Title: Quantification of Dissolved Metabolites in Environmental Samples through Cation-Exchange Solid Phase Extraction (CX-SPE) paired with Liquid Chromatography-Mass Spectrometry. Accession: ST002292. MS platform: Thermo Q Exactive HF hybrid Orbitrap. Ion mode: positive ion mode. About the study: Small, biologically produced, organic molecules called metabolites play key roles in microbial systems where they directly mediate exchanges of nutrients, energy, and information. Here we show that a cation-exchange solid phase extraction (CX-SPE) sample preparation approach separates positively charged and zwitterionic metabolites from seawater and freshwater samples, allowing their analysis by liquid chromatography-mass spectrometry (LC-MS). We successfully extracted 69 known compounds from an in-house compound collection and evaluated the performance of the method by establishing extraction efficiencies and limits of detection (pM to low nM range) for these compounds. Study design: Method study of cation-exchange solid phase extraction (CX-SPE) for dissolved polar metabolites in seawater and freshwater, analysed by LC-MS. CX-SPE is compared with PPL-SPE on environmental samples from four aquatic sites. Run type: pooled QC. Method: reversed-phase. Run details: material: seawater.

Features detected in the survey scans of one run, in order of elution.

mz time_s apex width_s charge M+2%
480.296 571 6.9e4 3 - -
276.913 572 1.2e5 347 - -
188.563 572 3.5e5 9 - -
111.021 573 4.4e5 7 - -
334.191 573 8.6e4 3 - -
289.134 573 8.5e4 3 - -
524.322 573 7.9e4 3 - -
267.091 573 8.0e4 4 2 -
430.202 574 1.6e5 4 1 -
315.196 574 1.6e5 4 1 -
568.348 574 7.7e4 3 - -
116.015 574 1.1e5 223 - -
223.064 574 1.1e5 3 - -
165.068 574 1.0e5 346 - -
95.050 575 3.3e5 14 - -
437.194 575 5.2e5 3 1 -
514.317 575 4.3e5 3 1 6
247.596 575 2.2e5 2 2 -
119.086 575 2.0e5 3 - -
268.109 575 1.6e5 3 2 -
281.138 575 1.5e5 2 - -
157.028 575 1.4e5 286 - -
453.167 575 1.1e5 3 1 -
135.080 575 9.6e4 3 - -
612.374 575 9.1e4 3 1 -
486.266 575 8.1e4 3 - -
488.301 575 6.4e4 2 - -
156.991 575 1.6e5 172 - -
192.062 576 1.7e5 404 - -
297.242 576 7.5e4 3 - -
656.401 576 6.7e4 3 - -
188.563 576 3.7e5 5 - -
214.253 576 9.8e4 4 - -
222.583 576 6.5e4 3 - -
303.195 576 9.6e4 3 - -
283.133 577 3.2e5 4 1 -
265.122 577 1.8e5 3 1 -
440.171 577 9.8e4 7 1 -
102.092 578 2.7e5 13 - -
251.164 578 1.2e5 3 - -
